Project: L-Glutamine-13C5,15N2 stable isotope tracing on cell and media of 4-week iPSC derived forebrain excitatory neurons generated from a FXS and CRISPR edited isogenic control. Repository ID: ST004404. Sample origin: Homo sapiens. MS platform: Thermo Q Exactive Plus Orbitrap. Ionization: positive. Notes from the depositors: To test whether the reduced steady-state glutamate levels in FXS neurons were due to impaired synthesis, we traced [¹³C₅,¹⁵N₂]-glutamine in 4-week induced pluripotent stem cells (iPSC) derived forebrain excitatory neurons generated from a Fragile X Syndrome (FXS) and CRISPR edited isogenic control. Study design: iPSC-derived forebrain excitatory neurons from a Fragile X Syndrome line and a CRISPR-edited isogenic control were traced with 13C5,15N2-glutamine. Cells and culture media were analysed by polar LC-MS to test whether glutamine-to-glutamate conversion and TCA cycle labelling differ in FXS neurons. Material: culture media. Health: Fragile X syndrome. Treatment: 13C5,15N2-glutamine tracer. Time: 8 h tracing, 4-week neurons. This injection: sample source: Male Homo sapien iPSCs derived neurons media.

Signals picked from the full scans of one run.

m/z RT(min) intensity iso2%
108.081 6.75 8.3e4 -
209.139 6.75 7.8e4 -
153.066 6.75 6.7e4 -
226.180 6.75 6.1e4 -
271.144 6.75 5.7e4 -
398.232 6.75 5.3e4 -
194.154 6.75 4.5e4 -
100.113 6.78 9.8e5 -
123.041 6.78 7.2e5 -
248.027 6.78 2.2e5 -
263.146 6.78 2.1e5 -
132.081 6.78 1.3e5 -
168.138 6.78 1.2e5 -
285.070 6.78 1.1e5 -
190.050 6.78 8.6e4 -
269.211 6.78 6.3e4 -
264.001 6.78 6.1e4 -
188.128 6.78 5.1e4 -
146.118 6.80 7.2e5 -
153.139 6.80 4.1e5 -
293.057 6.80 9.0e4 -
83.086 6.80 7.9e4 -
137.107 6.80 7.6e4 -
245.076 6.80 4.7e4 -
277.083 6.83 3.0e5 -
300.159 6.83 1.4e5 -
245.101 6.83 7.9e4 -
166.123 6.83 6.1e4 -
218.114 6.83 4.9e4 -
183.149 6.85 2.2e5 -
162.102 6.85 1.5e5 -
115.095 6.85 8.2e4 -
376.174 6.85 7.2e4 -
245.150 6.85 5.5e4 -
133.080 6.85 5.1e4 -
141.051 6.85 5.0e4 -
236.164 6.85 4.9e4 -
610.184 6.85 4.4e4 -
162.104 6.88 3.2e5 -
148.124 6.88 2.2e5 -
112.112 6.88 1.6e5 -
213.160 6.88 8.5e4 -
186.944 6.88 5.0e4 -
89.108 6.90 5.7e5 -
139.018 6.90 3.9e5 -
73.077 6.90 3.2e5 -
136.112 6.90 2.6e5 -
229.155 6.90 1.6e5 -
122.077 6.90 1.3e5 -
187.144 6.90 1.2e5 -
116.127 6.90 1.1e5 -
122.085 6.90 1.0e5 -
97.992 6.90 1.0e5 -
124.041 6.90 9.8e4 -
198.113 6.90 9.8e4 -
124.112 6.90 9.3e4 -
101.060 6.90 6.9e4 -
201.160 6.90 6.5e4 -
168.102 6.90 6.4e4 -
156.991 6.90 6.4e4 -
140.071 6.90 6.2e4 -
175.098 6.90 6.1e4 -
191.180 6.90 5.8e4 -
246.127 6.90 5.6e4 -
309.227 6.90 4.9e4 -
144.928 6.92 2.6e5 -
146.154 6.92 1.3e5 -
165.068 6.92 7.9e4 -
128.144 6.92 7.5e4 -
126.128 6.92 7.2e4 -
234.918 6.92 6.7e4 -
135.092 6.92 6.1e4 -
200.059 6.92 5.6e4 -
79.022 6.95 9.4e5 -
128.954 6.95 8.4e5 -
172.133 6.95 2.2e5 -
179.118 6.95 6.4e4 -
398.232 6.95 6.2e4 -
164.930 6.95 6.0e4 -
280.169 6.95 5.8e4 -
212.033 6.95 4.9e4 -
83.061 6.97 8.3e5 -
115.087 6.97 7.8e5 -
95.061 6.97 5.7e5 -
163.110 6.97 3.2e5 -
343.190 6.97 2.8e5 -
333.169 6.97 2.3e5 -
158.165 6.97 1.6e5 -
125.038 6.97 1.4e5 -
166.065 6.97 9.8e4 -
103.132 6.97 8.9e4 -
212.212 6.97 8.6e4 -
123.079 6.97 7.7e4 -
153.077 6.97 5.8e4 -
164.067 7.00 4.9e5 -
129.139 7.00 2.8e5 -
146.123 7.00 1.9e5 -
274.187 7.00 1.0e5 -
302.196 7.00 8.0e4 -
177.051 7.00 7.1e4 -
268.212 7.00 6.8e4 -
286.310 7.00 5.7e4 -
271.143 7.00 5.6e4 -
203.053 7.02 3.3e5 -
162.128 7.02 2.2e5 -
162.099 7.02 1.6e5 -
162.179 7.02 8.8e4 -
360.180 7.02 7.8e4 -
112.040 7.02 6.1e4 -
290.269 7.02 6.0e4 -
186.112 7.02 5.4e4 -
406.985 7.02 5.0e4 -
102.128 7.04 8.5e5 -
173.092 7.04 4.9e5 -
428.275 7.04 2.4e5 -
416.373 7.04 2.4e5 -
162.124 7.04 1.7e5 -
179.154 7.04 1.3e5 -
169.134 7.04 1.2e5 -
183.161 7.04 1.2e5 -
708.510 7.04 1.1e5 -
101.116 7.04 1.1e5 -
103.039 7.04 9.0e4 -
115.070 7.04 7.9e4 -
72.045 7.04 7.8e4 -
160.133 7.04 7.7e4 -
245.150 7.04 6.9e4 -
97.085 7.04 4.7e4 -
209.165 7.04 4.1e4 -
88.113 7.07 7.5e5 -
339.264 7.07 1.2e5 -
292.036 7.07 8.8e4 -
391.284 7.07 7.8e4 -
127.123 7.07 6.0e4 -
251.140 7.07 6.0e4 -
134.071 7.07 5.7e4 -
170.129 7.07 5.5e4 -
99.067 7.07 5.3e4 -
200.128 7.07 5.3e4 -
80.948 7.09 2.7e5 -
284.197 7.09 2.6e5 -
220.133 7.09 1.1e5 -
87.056 7.09 5.9e4 -
810.132 7.09 5.7e4 -
208.170 7.09 5.0e4 -
181.134 7.09 4.4e4 -
210.017 7.12 6.3e5 -
385.129 7.12 3.3e5 -
146.113 7.12 1.6e5 -
325.052 7.12 1.0e5 -
225.991 7.12 9.8e4 -
158.118 7.12 7.3e4 -
286.237 7.12 6.2e4 -
182.118 7.12 5.8e4 -
152.107 7.12 5.4e4 -
238.180 7.12 5.4e4 -
276.196 7.14 9.6e5 -
204.009 7.14 2.4e5 -
228.232 7.14 1.7e5 -
247.129 7.14 1.6e5 -
212.084 7.14 1.6e5 -
124.059 7.14 1.4e5 -
167.053 7.14 1.1e5 -
406.132 7.14 8.7e4 -
126.895 7.14 8.1e4 -
257.153 7.14 7.9e4 -
197.129 7.14 7.3e4 -
100.040 7.14 7.3e4 -
231.134 7.14 5.1e4 -
286.958 7.14 4.1e4 -
267.174 7.16 5.5e5 -
194.085 7.16 3.1e5 -
224.112 7.16 2.5e5 -
291.021 7.16 1.0e5 -
175.108 7.16 1.0e5 -
148.043 7.16 9.8e4 -
82.945 7.16 9.1e4 -
277.089 7.16 8.6e4 -
174.113 7.16 6.8e4 -
167.118 7.16 6.1e4 -
204.098 7.16 5.9e4 -
96.922 7.16 5.8e4 -
192.175 7.16 4.0e4 -
205.068 7.19 6.9e5 -
74.024 7.19 4.0e5 -
143.045 7.19 3.8e5 -
75.027 7.19 3.1e5 -
269.040 7.19 2.5e5 -
277.083 7.19 2.1e5 -
252.144 7.19 2.1e5 -
147.022 7.19 2.1e5 -
167.050 7.19 1.6e5 -
97.040 7.19 1.5e5 -
300.165 7.19 1.4e5 -
178.074 7.19 1.0e5 -
171.070 7.19 9.9e4 -
429.208 7.19 7.8e4 -
172.067 7.19 7.4e4 -
388.181 7.19 7.4e4 -
234.185 7.19 7.1e4 -
161.165 7.19 7.0e4 -
365.207 7.19 6.8e4 -
299.065 7.19 6.6e4 -
180.138 7.19 5.3e4 -
247.058 7.21 9.8e5 -
83.061 7.21 7.6e5 -
235.092 7.21 3.7e5 -
150.128 7.21 3.4e5 -
328.106 7.21 1.7e5 -
213.094 7.21 1.6e5 -
203.103 7.21 1.6e5 -
98.985 7.21 1.3e5 -
219.098 7.21 1.1e5 -
292.115 7.21 1.0e5 -
344.091 7.21 9.6e4 -
309.042 7.21 8.5e4 -
332.118 7.21 8.2e4 -
384.150 7.21 8.2e4 -
184.030 7.21 6.3e4 -
303.137 7.21 6.0e4 -
150.091 7.21 4.8e4 -
286.129 7.21 4.3e4 -
276.144 7.24 3.1e5 -
196.098 7.24 2.1e5 -
140.038 7.24 1.2e5 -
140.011 7.24 1.0e5 -
173.021 7.24 9.2e4 -
186.160 7.24 8.8e4 -
663.453 7.24 6.1e4 -
170.096 7.24 6.0e4 -
167.154 7.26 5.4e5 -
127.050 7.26 2.9e5 -
294.118 7.26 8.5e4 -
313.176 7.26 7.1e4 -
195.113 7.26 5.5e4 -
98.072 7.28 9.6e5 -
220.118 7.28 5.5e5 -
124.087 7.28 4.4e5 -
262.128 7.28 4.1e5 15
168.069 7.28 3.5e5 -
117.066 7.28 3.4e5 -
100.051 7.28 2.8e5 -
137.082 7.28 2.3e5 -
155.154 7.28 2.3e5 -
131.082 7.28 2.2e5 -
101.071 7.28 1.9e5 -
154.098 7.28 1.8e5 -
189.123 7.28 1.8e5 -
138.055 7.28 1.5e5 -
113.046 7.28 1.0e5 -
185.092 7.28 1.0e5 -
212.116 7.28 8.5e4 -
182.093 7.28 7.9e4 -
188.092 7.28 7.6e4 -
87.056 7.28 7.5e4 -
164.092 7.28 6.6e4 -
135.117 7.28 6.1e4 -
254.069 7.28 5.9e4 -
120.056 7.28 5.4e4 -
287.060 7.31 2.4e5 -
304.086 7.31 2.3e5 -
303.090 7.31 8.5e4 -
222.098 7.31 8.2e4 -
382.064 7.31 5.5e4 -
266.142 7.33 8.3e4 -
264.108 7.36 4.4e5 -
183.087 7.36 2.9e5 -
129.055 7.36 1.8e5 -
165.076 7.36 1.3e5 -
83.050 7.36 9.7e4 -
147.065 7.36 9.0e4 -
194.010 7.36 8.4e4 -
230.046 7.36 5.9e4 -
556.054 7.36 5.2e4 -
251.039 7.36 4.9e4 -
322.107 7.36 4.7e4 -
603.065 7.38 9.5e4 -
452.045 7.38 7.2e4 -
232.043 7.38 6.4e4 -
500.054 7.38 4.7e4 -
152.983 7.38 4.7e4 -
723.051 7.38 4.0e4 -
499.057 7.41 9.8e5 -
709.073 7.41 9.7e5 -
336.053 7.41 7.6e5 -
448.051 7.41 7.5e5 -
501.054 7.41 7.1e5 -
285.047 7.41 7.0e5 -
497.060 7.41 6.8e5 -
179.041 7.41 6.8e5 -
177.044 7.41 6.4e5 -
342.044 7.41 5.8e5 -
393.050 7.41 5.4e5 -
391.053 7.41 4.7e5 -
287.044 7.41 4.6e5 -
283.050 7.41 4.1e5 -
503.051 7.41 3.9e5 -
442.060 7.41 3.8e5 -
450.048 7.41 3.2e5 -
495.063 7.41 2.8e5 -
395.048 7.41 2.6e5 -
707.076 7.41 2.4e5 -
552.060 7.41 1.7e5 103
721.055 7.41 1.5e5 -
344.041 7.41 1.4e5 -
607.060 7.41 1.3e5 -
505.048 7.41 1.3e5 -
660.064 7.41 1.3e5 -
658.067 7.41 1.3e5 -
550.063 7.41 1.1e5 -
79.229 7.41 9.9e4 -
609.058 7.41 8.6e4 -
79.007 7.41 8.4e4 -
79.451 7.41 8.0e4 -
339.048 7.41 7.8e4 -
656.070 7.41 6.8e4 -
381.150 7.41 5.9e4 -
445.054 7.41 4.6e4 -
79.673 7.41 3.9e4 -
389.056 7.43 2.2e5 -
181.038 7.43 2.2e5 -
289.041 7.43 1.6e5 -
156.984 7.43 1.5e5 -
605.062 7.43 1.3e5 -
662.060 7.43 1.2e5 -
397.044 7.43 1.1e5 -
551.061 7.43 9.5e4 -
196.007 7.43 7.5e4 -
84.064 7.43 4.3e4 -
192.087 7.43 4.3e4 -
178.071 7.45 5.5e5 -
302.071 7.45 4.3e5 -
347.094 7.45 2.1e5 -
380.048 7.45 1.1e5 -
401.159 7.45 1.1e5 -
246.097 7.45 9.4e4 -
97.029 7.45 9.2e4 -
127.039 7.45 7.1e4 -
81.034 7.45 4.4e4 -
158.981 7.45 4.2e4 -
292.103 7.48 9.0e5 -
144.066 7.48 6.3e5 -
239.139 7.48 6.0e5 -
162.076 7.48 4.5e5 -
180.087 7.48 2.9e5 -
198.011 7.48 2.3e5 -
275.089 7.48 2.1e5 -
85.029 7.48 1.6e5 -
301.074 7.48 1.4e5 -
293.099 7.48 1.3e5 -
186.076 7.48 9.4e4 -
179.068 7.48 9.1e4 -
200.008 7.48 7.4e4 -
186.113 7.48 6.1e4 -
223.119 7.50 5.1e5 -
164.029 7.50 4.6e5 -
414.177 7.50 3.6e5 -
355.171 7.50 2.9e5 -
114.055 7.50 2.6e5 -
311.109 7.50 2.3e5 -
284.134 7.50 2.0e5 -
212.106 7.50 1.8e5 -
203.049 7.50 1.4e5 -
198.097 7.50 1.4e5 -
122.097 7.50 1.3e5 -
182.033 7.50 1.3e5 -
213.160 7.50 5.6e4 -
142.948 7.50 5.4e4 -
307.026 7.53 5.2e5 -
267.174 7.53 4.7e5 -
386.146 7.53 2.8e5 -
393.117 7.53 2.5e5 -
190.107 7.53 2.5e5 -
289.156 7.53 1.8e5 -
174.087 7.53 1.6e5 -
226.108 7.53 1.5e5 -
182.165 7.53 1.4e5 -
214.108 7.53 1.3e5 -
159.076 7.53 1.1e5 -
191.103 7.53 1.1e5 -
106.053 7.53 8.9e4 -
228.123 7.53 7.1e4 -
304.100 7.55 7.0e5 -
263.074 7.55 5.1e5 -
194.102 7.55 3.9e5 -
406.132 7.55 2.5e5 -
354.077 7.55 2.2e5 -
284.197 7.55 2.1e5 -
495.075 7.55 1.6e5 -
193.134 7.55 1.5e5 -
172.097 7.55 9.9e4 -
112.040 7.55 6.7e4 -
123.081 7.55 6.5e4 -
89.108 7.57 4.9e5 -
407.075 7.57 4.8e5 -
260.072 7.57 3.6e5 -
260.172 7.57 2.0e5 -
455.185 7.57 1.5e5 -
193.095 7.57 1.5e5 -
247.140 7.57 1.2e5 -
